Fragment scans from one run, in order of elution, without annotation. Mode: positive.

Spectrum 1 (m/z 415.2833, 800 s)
Ion m/z	124.9998	144.9826	162.9939	167.0349	182.0417	184.0692	185.0886	264.2714	265.9649	276.1182	283.2706	298.6815	300.1313	301.1424	304.8699	315.2529	333.2702	345.2858	349.1883	353.1851	370.3195	376.2061	403.1482	412.3911	413.0946	413.1351	413.2669	413.3277
abundance	371	168	341	365	413	305	275	383	299	263	311	174	257	299	174	215	317	353	371	269	161	251	150	233	161	215	999	275

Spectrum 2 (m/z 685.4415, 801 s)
Ion m/z	124.9976	150.1256	156.1356	177.1319	182.8939	184.0733	196.1078	217.1048	312.3375	316.9726	333.0956	415.2740	416.2842	431.2534	508.4264	551.2455	571.4486	616.5688	643.4870	643.5829	647.4561	660.4540	668.5751	682.4461	683.5274	683.6085	683.9144	685.4318
abundance	9	33	10	15	10	10	9	16	10	17	10	13	10	10	11	15	9	10	10	14	12	10	11	10	18	12	10	999

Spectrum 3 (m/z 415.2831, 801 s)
Ion m/z	144.9898	150.1341	158.9583	163.0008	171.0350	184.0697	185.0778	199.1518	217.1093	222.2120	228.1940	270.9769	279.1723	301.1389	305.1515	315.2635	337.1834	349.1722	349.1983	350.9409	355.2264	373.1628	396.4274	412.3791	412.4640	413.2484	413.2783	413.3286
abundance	294	283	312	283	404	370	341	289	208	341	277	294	243	283	289	341	323	225	214	208	283	271	225	306	231	312	999	318

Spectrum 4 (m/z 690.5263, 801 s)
Ion m/z	151.1307	172.1143	184.0666	217.1093	280.2607	287.2335	343.2365	415.2730	420.8744	424.1455	430.8940	438.2787	494.5803	498.8936	511.4734	522.4144	549.4750	554.2534	555.1064	598.8973	660.4285	686.4374	687.4337	687.6050	687.9393	688.1697	688.4345	688.6619
abundance	95	89	100	107	79	92	100	143	135	86	97	79	95	86	82	92	110	87	84	109	92	147	999	122	84	97	329	91

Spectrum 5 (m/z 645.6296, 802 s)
Ion m/z	150.1241	164.0136	164.1462	167.9931	173.0799	179.1400	189.1284	200.9505	206.8899	228.1398	305.1515	334.1389	334.3063	335.3080	340.1940	418.1907	439.1833	556.3262	569.4855	600.4568	600.9691	601.3887	627.4286	642.4172	643.4012	643.5917	643.6609	644.0143
abundance	341	231	202	184	525	202	235	209	184	195	184	198	999	338	202	195	246	198	191	235	195	213	198	250	191	283	242	220

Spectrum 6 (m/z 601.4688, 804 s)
Ion m/z	128.1433	135.0017	158.9582	171.1079	172.1168	173.0782	174.1200	192.0875	226.8790	234.9411	236.0566	238.0598	260.9098	264.1569	270.9702	304.2377	434.3626	441.1414	533.4647	540.3466	560.4833	570.3690	585.4823	599.3855	599.4291	599.4799	599.8862	601.4604
abundance	30	47	27	27	34	27	34	29	24	24	52	26	26	24	49	26	29	27	25	30	25	29	26	36	30	85	24	999

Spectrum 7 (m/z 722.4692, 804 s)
Ion m/z	150.1268	158.9621	167.1506	172.1107	174.9482	217.1445	315.0232	412.3749	466.5432	471.0984	495.2524	507.3257	508.3207	520.5282	522.5734	534.6622	542.4810	578.5212	585.5215	653.4401	663.4494	681.2988	685.4312	685.7891	686.4326	688.7630	718.8064	719.8229
abundance	51	34	28	46	25	28	26	26	33	59	38	60	81	27	27	26	70	38	33	34	108	30	999	41	108	26	33	45

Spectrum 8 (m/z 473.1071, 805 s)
Ion m/z	116.0515	128.1431	135.0049	172.1141	175.1141	200.9482	205.0933	216.9217	217.1093	270.9723	284.0080	286.0397	321.1709	394.1483	395.1525	429.1244	429.3036	430.1300	431.1158	433.2975	445.3398	465.8172	470.3252	470.4698	471.1003	471.3236	471.3862	473.1003
abundance	329	70	119	444	72	102	80	77	88	133	79	104	73	75	70	95	72	122	70	67	78	82	70	68	999	100	82	784

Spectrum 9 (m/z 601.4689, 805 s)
Ion m/z	134.9954	136.1112	156.1430	158.9608	164.1487	173.0712	226.9450	227.1010	264.1926	280.9008	329.9504	336.9240	361.0604	362.9329	363.2305	390.1089	391.2733	398.0735	406.9613	440.1347	464.3708	532.7176	567.2982	569.8275	598.4382	598.4724	599.4687	599.6476
abundance	466	466	476	542	580	504	514	485	504	580	523	476	466	495	514	504	447	485	514	476	561	504	485	599	827	523	999	628

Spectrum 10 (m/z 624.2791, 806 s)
Ion m/z	125.9939	145.0497	145.9956	150.1265	158.9633	172.1104	173.0751	234.0026	286.0407	290.9251	304.1719	315.0515	330.9670	350.9670	370.2085	372.2139	373.9552	413.9716	420.8796	456.9769	475.9965	477.9842	540.0039	540.9951	558.0195	560.4988	622.0241	622.6258
abundance	119	56	59	212	76	62	55	57	53	92	58	59	55	59	59	63	68	92	89	58	85	111	71	54	77	64	999	70

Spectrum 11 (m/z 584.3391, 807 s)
Ion m/z	145.9739	150.1275	156.1376	172.1169	185.8836	189.1362	268.0755	282.2738	299.1081	300.2869	301.2914	341.2643	395.2146	430.8979	455.1791	456.1752	460.3096	465.7268	472.3643	528.3168	529.3740	536.5754	538.5110	539.5197	541.4407	582.3467	582.4028	582.5823
abundance	165	427	616	438	160	226	242	672	176	251	217	237	193	151	394	162	140	151	138	173	168	173	631	347	215	226	999	149

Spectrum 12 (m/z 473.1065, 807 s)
Ion m/z	116.0500	117.0577	121.0115	133.0947	136.0033	137.0052	138.9035	148.9634	172.1156	173.1130	195.9824	200.9476	204.0855	210.0708	211.1452	262.1231	267.2094	270.9731	287.0349	308.2789	336.9218	434.3563	450.8245	470.3835	470.4645	471.1037	471.3139	471.3934
abundance	99	117	97	106	99	112	101	108	812	280	145	119	110	123	97	106	108	180	112	134	161	132	136	196	121	999	117	332

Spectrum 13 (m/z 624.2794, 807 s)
Ion m/z	150.1239	197.1179	226.9449	228.9521	265.2708	266.2831	269.9380	274.9256	292.9279	317.0516	331.9552	393.9664	411.9789	416.9421	455.9861	475.9838	477.9793	478.9661	540.0009	558.0139	560.4979	580.2939	585.3378	604.5872	621.3961	622.0240	622.1712	622.6125
abundance	61	42	64	43	43	41	112	57	86	46	57	74	46	43	54	78	50	41	83	45	57	75	41	54	72	999	43	70

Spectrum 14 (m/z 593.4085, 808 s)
Ion m/z	129.0575	130.0562	150.1284	173.0751	180.9502	217.1911	227.9532	264.2620	284.1887	291.1453	310.3145	313.2364	314.2359	369.1434	388.9496	391.0089	458.9907	481.2744	482.2715	523.0051	552.2935	573.4761	590.3930	590.4963	590.5526	591.4274	591.4747	591.5742
abundance	162	123	367	246	140	138	130	140	121	170	199	485	121	214	128	138	140	999	406	128	128	125	221	209	209	192	197	125

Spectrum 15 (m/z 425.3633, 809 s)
Ion m/z	158.9629	160.1318	187.1380	187.8874	218.9130	219.9183	236.0523	238.1729	267.2707	282.2091	290.0323	292.1613	299.0146	299.9617	357.1298	359.1636	365.3035	382.2977	383.2750	391.1896	405.3320	417.2867	423.3018	423.3685	423.4398
abundance	726	630	571	559	571	357	440	547	440	559	523	404	523	381	416	428	595	595	297	702	392	500	999	654	464

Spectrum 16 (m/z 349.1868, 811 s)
Ion m/z	158.9628	174.0775	198.9771	265.2734	307.0657	311.1911	334.1671	347.1272	347.1586	347.2476
abundance	421	484	906	906	593	562	687	999	671	640

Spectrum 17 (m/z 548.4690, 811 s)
Ion m/z	119.0793	150.1276	151.1303	184.8824	186.1320	196.1017	197.1482	223.1112	250.1601	271.2350	285.2831	298.3468	316.2352	326.3300	338.3603	344.0278	390.7094	419.2484	471.3300	520.6269	528.4712	545.4349	545.5436	545.5808	545.8318	546.4117	546.5021	548.4627
abundance	188	343	213	188	175	165	171	155	226	220	155	188	171	175	171	171	181	213	165	194	197	184	171	155	178	220	621	999

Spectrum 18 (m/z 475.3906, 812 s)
Ion m/z	116.0528	117.0509	130.0619	162.0387	167.9874	169.1310	172.1150	173.1178	174.0381	174.1090	184.0714	200.9489	217.1028	270.0137	270.9752	280.8932	282.2736	283.2608	284.2654	286.0398	406.3580	407.3606	415.1954	431.3512	459.3116	472.1152	473.0978	473.4725
abundance	65	63	99	82	58	112	293	93	74	132	78	119	80	73	84	65	87	113	61	61	215	93	61	58	76	108	999	75

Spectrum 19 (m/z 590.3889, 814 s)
Ion m/z	127.0348	136.1098	137.1310	138.0648	150.1260	173.0765	216.9182	226.9505	253.8819	283.2632	287.2396	310.3120	316.1786	328.3393	375.2479	376.2538	401.2625	419.2163	421.1700	427.2570	488.3341	547.3022	551.4102	587.5315	588.2291	588.4102	588.4682	588.5384
abundance	98	111	104	119	744	999	119	98	107	113	107	168	100	111	317	140	170	113	104	122	104	106	113	141	115	162	107	234

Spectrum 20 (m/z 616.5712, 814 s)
Ion m/z	136.1051	150.1264	161.1003	184.8825	212.1900	217.0971	220.0806	221.0737	226.9484	236.1777	282.2860	309.9531	361.3053	399.2885	479.8715	483.2080	529.4875	548.4808	559.3797	572.5038	573.4796	613.3915	613.4568	613.5305	613.5834	614.4610	614.5576	616.5628
abundance	127	513	100	125	98	98	123	102	221	150	98	108	142	119	108	106	131	100	98	108	102	186	129	98	125	261	129	999

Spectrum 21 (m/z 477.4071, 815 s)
Ion m/z	114.0879	116.0541	123.0824	131.0840	135.0024	158.1511	169.1349	191.0956	228.2340	256.2605	270.1253	270.9727	282.2736	284.2927	312.3334	340.9611	391.2490	408.3268	439.1397	439.2718	444.3358	447.3320	460.3219	472.9781	474.0782	474.3425	475.3179	475.3883
abundance	335	301	285	324	542	340	329	318	491	653	313	469	999	285	352	296	290	335	324	274	279	290	285	301	296	324	949	921

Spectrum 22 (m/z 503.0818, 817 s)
Ion m/z	122.0557	156.1403	167.9903	172.1142	270.9830	297.8975	308.9416	324.3123	347.3259	370.3306	420.0439	437.2333	442.2857	459.3382	460.3111	461.3328	462.3251	463.3489	463.4828	464.3556	465.3550	467.3296	500.4054	500.4480	500.5186	501.2023	501.3347	501.4214
abundance	83	117	81	252	89	90	100	89	84	95	101	111	137	112	83	282	129	999	83	168	171	90	153	94	103	100	89	171

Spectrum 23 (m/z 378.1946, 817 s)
Ion m/z	95.0878	111.0391	135.1111	137.0263	151.1329	157.0942	166.9781	167.9933	168.9900	170.1718	175.0322	202.9950	226.9566	243.9326	264.2569	265.8445	309.9762	310.1602	312.0100	318.7036	321.1348	333.1351	336.8395	336.9564	375.1294	376.2096	376.3520	378.1898
abundance	146	112	110	105	133	90	82	999	77	106	120	112	90	92	105	90	84	97	95	90	73	88	82	90	106	82	114	960

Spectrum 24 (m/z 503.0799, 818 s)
Ion m/z	135.0047	136.1122	148.9583	150.1363	172.1127	201.0291	206.1031	245.0465	252.8556	316.1611	371.3268	403.3113	435.2957	437.1911	441.2703	457.8571	459.3205	460.2748	461.3397	463.2929	463.3492	463.7054	464.3499	465.2881	465.3649	500.4138	500.5195	501.3662
abundance	143	116	134	143	145	127	156	158	145	136	125	114	134	121	123	132	141	132	531	123	999	169	160	121	193	171	211	235

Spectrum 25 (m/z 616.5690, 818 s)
Ion m/z	136.1133	150.1248	173.0762	199.1261	255.1361	281.1071	286.0133	286.1883	287.0171	287.1756	289.2941	315.1624	324.1087	381.2713	410.4125	436.3551	447.3276	510.2805	597.4700	613.4225	613.4589	613.5368	614.0746	614.3381	614.3804	614.4508	614.5566	615.0021
abundance	795	999	661	760	506	415	352	493	366	366	345	352	415	436	408	366	345	401	394	429	535	528	373	464	380	549	971	352

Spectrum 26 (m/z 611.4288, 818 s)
Ion m/z	116.0541	118.1257	150.1277	169.0805	173.0784	226.9506	270.9763	282.2795	310.3135	315.2559	327.2801	339.9695	353.3042	403.3353	442.2935	540.8851	542.4202	565.4357	569.3953	587.6793	588.4273	590.5872	607.6900	608.5876	609.3456	609.4198	609.4944	611.4209
abundance	118	108	106	118	249	187	195	175	114	130	126	120	108	126	108	122	114	110	116	110	104	108	181	150	120	257	170	999

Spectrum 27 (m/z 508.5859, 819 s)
Ion m/z	130.1604	175.1530	210.1135	240.2227	242.2752	254.2845	256.1795	256.2514	256.3044	270.3098	271.3188	284.3261	285.2964	287.3034	315.1459	402.3402	439.2763	441.2908	442.2943	443.3257	450.0714	464.3488	466.3183	467.3246	468.3361	492.5469	506.2776	506.4649
abundance	106	106	118	106	134	110	128	112	217	195	112	148	122	130	124	102	142	999	486	106	116	118	187	104	116	120	114	203

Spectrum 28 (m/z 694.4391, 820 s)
Ion m/z	150.1239	153.1357	164.1405	211.0955	217.0500	217.1082	226.9444	273.1491	311.0399	311.2931	344.2131	395.2858	396.1493	406.3540	423.9557	424.1354	425.1378	426.1381	504.3405	560.5021	628.9629	640.3386	651.5573	676.8990	691.4550	692.3539	692.5688	692.6080
abundance	114	91	99	102	87	93	85	99	110	84	110	91	94	94	84	999	391	195	135	111	84	88	155	101	121	90	170	118

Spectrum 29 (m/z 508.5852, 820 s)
Ion m/z	116.0538	135.1130	139.1329	140.1394	231.0941	236.0824	256.2994	267.2148	270.3111	270.9742	284.2956	298.3089	375.2323	438.5017	441.2922	442.2922	443.3012	443.3132	465.3130	465.4156	467.3304	468.2751	470.3532	476.7150	505.4309	506.3762	506.4727	506.5309
abundance	97	90	85	79	94	94	112	90	130	87	213	115	95	79	999	290	113	95	80	100	133	79	85	87	84	110	133	79

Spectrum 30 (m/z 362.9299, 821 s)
Ion m/z	102.0876	135.1176	158.9627	226.9465	260.2244	264.2658	283.2995	284.2906	349.1669	350.1568	360.3406	361.1381	361.1859	361.2667	361.3083
abundance	203	169	531	409	141	76	121	999	166	127	135	172	104	164	144

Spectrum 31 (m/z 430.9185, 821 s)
Ion m/z	158.9607	162.0385	167.9949	172.1082	182.8850	184.0765	226.9484	228.9602	260.8605	294.9464	347.0727	362.9230	366.3723	383.3405	385.3927	387.1646	387.2038	388.3479	388.8542	389.1350	389.3546	391.2872	393.2067	404.2820	428.3293	429.1834	429.3127	429.3813
abundance	332	99	143	122	95	122	628	97	129	97	85	150	118	106	141	99	95	999	115	95	365	106	88	120	125	99	196	97

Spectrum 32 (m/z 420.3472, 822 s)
Ion m/z	119.0877	129.9853	149.0216	150.0285	158.9624	167.0366	169.0359	172.1133	177.1601	201.1638	216.9193	218.9124	226.9463	231.1696	231.1999	238.9807	270.9722	273.1419	276.1630	293.1682	307.2462	321.2548	341.3531	350.9950	355.1646	375.9610	417.3099	418.3222
abundance	82	72	999	162	178	78	77	68	69	100	137	63	121	78	82	89	82	97	116	78	103	94	68	74	86	69	85	85

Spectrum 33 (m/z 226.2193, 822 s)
Ion m/z	107.9669	117.9761	143.9557	155.9682	184.2014	184.9821	195.0909	200.9748	209.1017	211.1182	224.1974
abundance	444	307	435	418	999	597	307	367	333	896	461

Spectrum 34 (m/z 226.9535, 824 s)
Ion m/z	107.0878	111.1141	116.9408	123.1128	128.1426	135.0943	142.0659	142.1585	143.1687	143.9604	158.9574	159.9702	167.0674	167.1883	171.0861	181.1584	184.0968	184.2056	186.0799	197.1141	209.1046	210.1072	225.1367	225.1903
abundance	719	585	500	731	633	487	536	719	633	621	816	999	597	707	329	512	658	561	292	524	487	366	658	597

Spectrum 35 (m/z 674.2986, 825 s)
Ion m/z	117.0893	135.0034	150.1258	151.1341	156.1362	188.1351	210.0863	228.1024	233.1739	248.1613	250.1265	259.1017	281.0926	282.0916	282.1310	283.0934	314.0637	315.0707	331.2149	372.3077	510.3234	540.8733	609.5975	613.5051	630.4944	672.0450	672.4258	672.6234
abundance	177	194	825	174	166	188	275	180	177	182	205	205	188	640	168	286	999	185	168	157	180	303	194	160	177	160	166	233

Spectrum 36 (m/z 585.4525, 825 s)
Ion m/z	135.1198	150.1257	151.1347	152.1345	204.0816	217.0992	222.2196	245.0829	247.8260	252.2600	264.2603	271.2374	282.2708	289.2117	294.9290	302.1880	303.1851	333.1680	343.1607	380.9357	522.5159	538.5196	543.4355	582.4341	582.4979	583.2436	583.4241	583.4780
abundance	375	424	339	345	303	315	424	315	388	291	345	303	297	412	333	291	297	363	303	321	297	599	309	503	466	303	999	957

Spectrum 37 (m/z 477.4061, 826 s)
Ion m/z	135.0032	143.1185	172.1653	199.1773	200.1809	201.1833	221.1580	226.9614	229.1162	239.1003	256.2549	261.1299	270.9720	272.2016	306.2837	317.2043	348.2447	349.2516	402.4584	414.4034	419.2792	433.3524	447.3145	456.9226	474.3958	474.4700	475.3356	475.3772
abundance	29	138	31	999	173	27	71	26	36	29	149	31	33	31	26	30	83	32	27	32	29	34	36	33	77	30	35	38

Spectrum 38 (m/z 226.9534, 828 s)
Ion m/z	149.1278	158.9633	161.9646	169.0692	169.1417	184.1597	210.1180	212.1223	225.1348	226.9554
abundance	865	999	701	626	880	745	641	686	865	731

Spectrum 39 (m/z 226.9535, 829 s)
Ion m/z	111.1141	158.9603	184.0924	184.2049	197.1028	202.0198	210.1185	211.1180	225.1369	225.1752
abundance	999	793	411	808	558	881	734	896	925	734

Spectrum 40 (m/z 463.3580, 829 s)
Ion m/z	116.0493	127.0321	136.0188	136.1302	142.9782	149.0184	158.9623	167.9909	169.9895	190.9186	196.0620	218.9240	242.2829	270.3008	270.9785	298.2981	312.0050	325.8976	358.2426	393.2012	397.3249	399.4699	407.2318	420.1847	421.3362	445.2656	460.4180	461.3374
abundance	192	206	188	244	338	230	249	999	202	230	277	230	614	206	230	183	192	230	277	272	192	235	197	197	197	188	206	845

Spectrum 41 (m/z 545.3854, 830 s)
Ion m/z	102.0351	130.1554	135.0047	136.1084	150.1284	175.1452	185.1037	196.1428	215.1214	218.1061	264.2718	270.9719	293.0895	296.2872	310.1271	310.2428	312.2863	324.2900	380.0310	497.3687	502.4011	502.4864	503.4931	525.4449	542.4624	543.4526	543.5298	543.5565
abundance	557	349	483	342	765	429	402	422	563	376	342	771	362	362	389	382	355	349	463	463	382	436	362	469	999	402	429	751

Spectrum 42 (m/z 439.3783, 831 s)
Ion m/z	158.9673	168.9840	182.1131	189.1628	212.2327	213.2341	225.1573	226.9526	230.2438	231.2511	254.2520	270.3007	270.9785	284.2142	289.2014	300.1260	363.3002	381.1958	386.3811	402.0276	419.0340	420.2418	436.3989	436.4488	437.2329	437.3061	437.3386	437.3604
abundance	165	168	187	195	258	213	183	187	999	191	206	183	206	172	202	202	180	165	183	168	213	239	198	221	318	206	187	370

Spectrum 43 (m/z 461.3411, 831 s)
Ion m/z	125.0258	136.0196	147.1150	150.0353	155.0845	167.9908	169.9867	171.0574	172.1142	177.0448	195.0558	197.0574	213.2167	227.9491	245.2214	250.1592	264.2395	311.2910	312.2962	330.2267	418.9861	419.3238	420.3397	441.4146	443.2955	458.3011	458.4344	459.3144
abundance	82	104	80	192	107	408	83	83	127	866	999	210	83	88	108	82	93	204	83	115	85	242	88	80	148	122	82	188

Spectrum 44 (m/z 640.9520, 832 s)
Ion m/z	125.1347	150.1265	151.1232	163.1267	173.0778	200.9490	206.0820	237.1195	244.9767	247.1275	252.1175	256.0797	262.8726	311.3020	325.1720	333.9437	407.2877	491.3813	594.5746	595.5773	596.4798	599.4613	601.4037	619.3744	638.4722	638.5669	639.2387	639.3923
abundance	177	999	168	150	186	171	153	239	153	174	159	177	162	156	168	165	168	186	259	171	180	180	198	165	183	262	183	233

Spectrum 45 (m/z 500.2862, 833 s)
Ion m/z	120.9665	149.1325	226.9473	227.9548	310.3076	310.8772	311.3100	332.2946	435.2352	453.4026	455.3439	456.3409	457.2671	457.3334	457.5012	458.3424	459.3149	461.3271	461.8320	463.3430	475.3362	479.3505	480.4099	495.1780	496.5696	497.5665	498.4885	498.5651
abundance	343	124	269	104	999	104	394	108	95	100	106	91	98	399	91	247	165	230	91	100	95	108	97	98	184	488	108	288

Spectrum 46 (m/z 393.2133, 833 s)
Ion m/z	134.0898	135.0121	167.9963	184.0733	185.0737	255.9300	256.9052	256.9626	265.9533	310.9930	323.2619	351.3075	390.2082	390.2751	390.4756	391.1641	391.2221	391.3058
abundance	933	783	400	832	999	783	882	516	966	933	849	483	533	433	533	516	516	500

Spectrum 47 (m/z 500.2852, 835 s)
Ion m/z	150.1321	158.9569	167.1724	167.9942	198.0815	226.9478	254.2356	256.2960	310.3078	320.8758	345.2089	348.3243	349.3217	411.2488	432.3332	434.3964	457.3349	458.3328	461.3278	461.3890	462.3289	463.3557	463.4023	480.3285	497.5669	498.3828	498.4825	498.5786
abundance	290	197	217	197	262	793	205	226	709	213	222	234	278	230	242	226	463	234	999	298	242	282	230	270	439	262	201	419

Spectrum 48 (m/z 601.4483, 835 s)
Ion m/z	135.0009	150.1248	151.1310	232.0957	241.2311	261.1371	301.0949	307.2697	324.2785	328.8892	397.1415	426.0909	464.9073	471.0954	489.4018	494.5399	512.3110	545.3771	546.3759	547.3861	556.0633	557.4438	559.4801	588.5441	598.5220	599.4550	599.6276	599.6981
abundance	556	783	231	257	265	219	208	193	200	193	223	193	197	197	223	200	227	999	500	469	212	231	325	231	288	745	303	208

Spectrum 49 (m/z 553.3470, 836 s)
Ion m/z	139.1394	150.1255	156.1317	164.0045	226.9528	295.2563	385.1429	390.1723	441.2099	492.5389	495.2305	497.2693	498.2709	498.8910	499.2783	506.5793	508.5424	509.5365	510.2216	512.3894	515.2792	538.1284	550.2545	550.6182	551.3476	551.4269	551.5259	551.6257
abundance	106	120	115	91	95	113	151	93	188	101	96	999	437	138	98	90	304	268	90	93	90	91	108	796	136	131	175	407

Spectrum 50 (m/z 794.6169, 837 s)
Ion m/z	116.0533	135.1064	136.1118	146.9843	150.1250	151.1245	173.0766	217.0975	226.1552	226.9449	256.2609	270.9647	396.9908	421.2531	465.3107	487.2776	509.5399	526.4980	531.5009	572.5002	617.5620	619.4923	753.5847	754.4263	784.5393	791.4303	791.5414	791.7242
abundance	298	324	303	276	999	330	330	675	276	430	292	351	282	308	287	319	510	292	335	287	292	292	441	292	282	335	298	319

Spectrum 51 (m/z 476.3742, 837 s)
Ion m/z	135.0008	175.1075	194.1160	202.9977	209.1329	211.8846	217.1018	222.1065	243.9404	252.1553	264.1615	270.9767	273.2202	310.3034	311.3091	342.2943	369.1725	374.2930	418.3479	419.2749	433.3384	436.3360	439.3134	448.1631	473.3429	474.2573	474.4108	474.4561
abundance	176	110	123	127	91	106	87	123	125	114	106	87	135	999	351	112	114	133	154	87	110	99	104	91	110	89	171	199

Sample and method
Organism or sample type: Streptococcus parasanguinis
Acquired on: maXis
Preparation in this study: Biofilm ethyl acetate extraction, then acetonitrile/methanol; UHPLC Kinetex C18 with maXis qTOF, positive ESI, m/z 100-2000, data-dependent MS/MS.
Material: biofilm extract
Project: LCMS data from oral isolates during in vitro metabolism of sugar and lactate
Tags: oral bacteria
Repository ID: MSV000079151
